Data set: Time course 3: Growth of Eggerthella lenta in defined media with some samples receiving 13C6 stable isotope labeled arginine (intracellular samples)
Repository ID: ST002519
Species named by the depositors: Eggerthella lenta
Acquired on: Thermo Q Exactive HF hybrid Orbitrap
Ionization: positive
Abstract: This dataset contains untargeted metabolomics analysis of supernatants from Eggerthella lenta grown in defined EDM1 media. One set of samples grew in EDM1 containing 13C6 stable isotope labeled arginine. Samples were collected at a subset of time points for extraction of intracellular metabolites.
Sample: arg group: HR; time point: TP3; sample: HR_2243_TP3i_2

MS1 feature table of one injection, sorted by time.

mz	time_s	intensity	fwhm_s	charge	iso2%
106.0500	542	1.2e5	6	-	-
214.9774	542	8.2e4	21	-	-
343.2124	542	5.1e4	31	-	-
214.1366	542	4.9e4	5	-	-
140.9618	542	4.5e4	22	-	-
453.7863	542	4.4e4	14	-	-
159.0267	542	4.4e4	6	-	-
214.0707	542	3.4e5	10	-	-
214.0297	542	3.0e5	5	-	-
214.0640	542	1.5e5	7	-	-
214.1190	542	9.8e4	30	-	-
326.0472	542	9.3e4	5	-	-
325.0438	542	8.1e4	5	-	-
327.0503	542	6.3e4	5	-	-
470.8124	542	4.8e4	12	-	-
371.3164	542	4.3e4	35	-	-
197.1680	543	9.2e4	13	-	-
196.2186	543	5.5e4	7	-	-
61.0399	544	1.6e5	48	-	-
222.1664	544	1.3e5	4	-	-
238.1677	544	7.4e4	4	-	-
196.1872	544	6.8e4	10	-	-
139.9634	544	4.4e4	22	-	-
198.1814	545	1.6e5	10	-	-
158.0236	545	1.2e5	12	-	-
196.1561	545	1.0e5	11	-	-
215.0774	545	4.4e4	7	-	-
77.0389	545	7.1e5	4	-	-
60.0446	545	3.5e5	5	-	-
198.1770	545	2.4e5	12	-	-
207.1543	545	2.4e5	5	-	-
70.0653	545	2.3e5	4	-	-
158.0348	545	5.0e4	12	-	-
223.1663	545	4.5e4	3	-	-
196.1616	546	2.2e5	8	-	-
159.9695	546	1.5e5	20	-	-
218.0912	546	5.2e4	36	-	-
214.1091	547	3.6e5	11	1	-
285.2248	547	2.5e5	3	-	-
174.1279	547	6.7e4	36	-	-
138.9955	547	5.1e4	21	-	-
213.9734	547	4.6e4	7	-	-
127.0728	547	4.3e4	17	-	-
192.1347	548	3.8e5	4	-	-
181.1390	548	4.9e4	7	-	-
353.0670	549	7.3e5	4	1	8
189.1348	549	5.1e5	3	-	-
374.0453	549	2.3e5	5	-	-
70.0653	549	2.2e5	4	-	-
375.0488	549	1.6e5	4	-	-
354.0586	549	9.5e4	3	-	-
106.0500	549	9.5e4	7	-	-
156.0770	549	6.7e4	5	-	-
265.1585	549	6.5e4	3	-	-
159.1211	549	6.1e4	36	-	-
584.3577	549	5.5e4	5	-	-
91.0543	549	5.3e4	37	-	-
190.1285	549	5.2e4	3	-	-
158.0348	549	5.2e4	10	-	-
170.1290	549	4.9e4	32	-	-
139.0504	549	4.8e4	20	-	-
196.1591	549	3.9e5	6	-	-
196.1805	549	1.9e5	29	-	-
212.0748	549	1.9e5	113	-	-
196.1782	549	1.7e5	10	-	-
188.1398	549	1.7e5	3	-	-
228.1967	549	1.5e5	24	-	-
214.1296	549	5.4e4	8	-	-
228.2323	549	4.7e4	33	-	-
195.1228	549	4.5e4	13	-	-
214.1493	550	2.8e5	4	-	-
214.0635	550	2.0e5	3	-	-
196.2220	550	5.1e4	8	-	-
220.1653	551	3.1e5	3	-	-
142.9482	551	1.5e5	5	-	-
132.1147	551	5.9e4	3	-	-
132.1075	551	5.1e4	18	-	-
291.9069	551	1.6e5	4	-	-
88.1121	551	5.9e4	37	-	-
113.1074	551	5.3e4	21	-	-
120.0657	552	3.6e5	32	-	-
214.0318	552	3.3e5	31	-	-
87.0917	552	3.2e5	5	-	-
214.0706	552	3.2e5	3	-	-
348.8576	552	2.3e5	12	-	-
132.1045	552	8.1e4	30	-	-
192.1019	552	5.8e4	15	-	-
468.8173	552	5.0e4	13	-	-
90.0551	553	4.9e5	11	-	-
446.8347	553	1.4e5	12	-	-
121.9663	553	1.2e5	13	-	-
98.0714	553	8.6e4	59	-	-
186.1492	553	8.6e4	35	-	-
130.1592	553	6.6e4	36	-	-
74.0602	553	1.4e5	12	-	-
419.3164	553	8.5e4	31	-	-
231.1030	553	8.2e4	32	-	-
214.0409	553	4.9e4	9	-	-
215.0774	553	4.6e4	8	-	-
178.0356	553	4.3e4	34	-	-
214.0671	554	2.2e5	7	-	-
154.0170	554	1.1e5	5	-	-
133.0319	554	5.1e4	21	-	-
90.0551	555	4.6e5	4	-	-
214.1089	555	3.9e5	5	-	-
179.1406	555	3.4e5	4	-	-
70.0653	555	2.5e5	7	-	-
86.0601	555	1.6e5	12	-	-
209.0923	555	4.6e4	18	-	-
120.0809	555	4.4e5	38	-	-
196.9611	555	3.5e5	7	-	-
87.0918	555	2.9e5	2	-	-
214.0604	555	1.1e5	8	-	-
214.1224	555	9.5e4	13	-	-
193.9299	555	8.3e4	11	-	-
234.9563	555	7.3e4	14	-	-
198.1959	555	6.1e4	6	-	-
233.1220	555	5.4e4	19	-	-
195.1232	555	5.2e4	6	-	-
215.1504	555	4.8e4	13	-	-
110.0601	555	4.6e4	9	-	-
60.0446	556	3.5e5	4	-	-
103.9557	556	1.9e5	12	-	-
269.0263	556	7.0e4	4	-	-
196.2193	556	6.4e4	12	-	-
214.1258	556	5.6e4	10	-	-
123.9644	556	5.6e4	13	-	-
159.0267	556	5.2e4	19	-	-
112.0758	556	4.5e4	31	-	-
214.1158	556	1.3e5	21	-	-
106.0500	556	8.2e4	11	-	-
562.3448	556	5.7e4	13	-	-
218.9439	556	5.5e4	10	-	-
438.8434	556	4.4e4	8	-	-
146.9805	557	6.9e5	12	-	-
120.9663	557	1.2e5	8	-	-
214.0556	557	6.3e4	9	-	-
280.9648	557	4.8e4	3	-	-
214.3115	557	4.6e4	9	-	-
95.0493	558	2.9e5	14	-	-
198.1769	558	2.3e5	6	-	-
214.0523	558	8.0e4	25	-	-
145.9857	558	7.9e4	12	-	-
167.1543	558	5.1e4	10	-	-
172.1336	558	4.4e4	34	-	-
196.1808	558	1.6e5	9	-	-
86.0601	558	1.3e5	7	-	-
216.0810	558	1.2e5	7	-	-
213.9759	558	5.3e4	12	-	-
78.0423	558	5.1e4	7	-	-
61.0399	559	1.5e5	11	-	-
231.1303	559	6.1e4	6	-	-
70.0653	560	1.9e5	5	-	-
105.9539	560	8.4e4	13	-	-
448.8353	561	7.9e4	12	-	-
389.8842	561	6.6e4	7	-	-
350.8580	561	6.1e4	6	-	-
97.0397	561	5.4e4	25	-	-
177.1161	561	4.7e4	3	-	-
178.0589	562	1.9e5	4	-	-
345.2289	562	1.0e5	3	-	-
164.1365	562	7.7e4	38	-	-
119.0856	562	6.7e4	5	-	-
344.2261	562	5.2e4	3	-	-
405.9509	562	4.4e4	4	-	-
90.0551	562	4.4e5	3	-	-
198.1770	562	2.4e5	6	-	-
196.1616	562	2.4e5	8	-	-
214.1121	562	2.2e5	9	-	-
61.0399	562	1.7e5	32	-	-
213.2076	562	8.8e4	4	-	-
95.0492	563	2.9e5	3	-	-
140.9959	563	8.3e4	13	-	-
108.0557	563	1.9e5	3	-	-
109.0636	563	1.1e5	3	-	-
90.0551	564	4.5e5	5	-	-
186.9813	564	9.0e4	10	-	-
74.0784	565	5.2e5	2	-	-
162.0969	565	3.6e5	5	-	-
157.0745	565	2.4e5	4	-	-
60.0640	565	4.6e4	2	-	-
90.0896	566	1.6e5	2	-	-
459.2479	566	1.6e5	6	-	-
639.3793	566	1.5e5	5	-	-
120.0840	566	1.2e5	3	-	-
60.0511	566	9.5e4	4	-	-
132.1069	566	6.0e4	5	-	-
176.1165	566	7.2e5	3	-	-
541.4031	566	6.8e5	4	-	-
163.1287	566	4.4e5	4	-	-
362.2677	566	4.3e5	3	1	-
185.1279	566	3.8e5	3	-	-
203.1218	566	3.5e5	7	-	-
119.1195	566	2.6e5	3	-	-
76.0308	566	2.3e5	3	-	-
60.0517	566	2.1e5	3	-	-
75.0706	566	1.8e5	4	-	-
90.3163	566	1.8e5	3	-	-
130.0976	566	1.6e5	4	-	-
163.1094	566	1.5e5	3	-	-
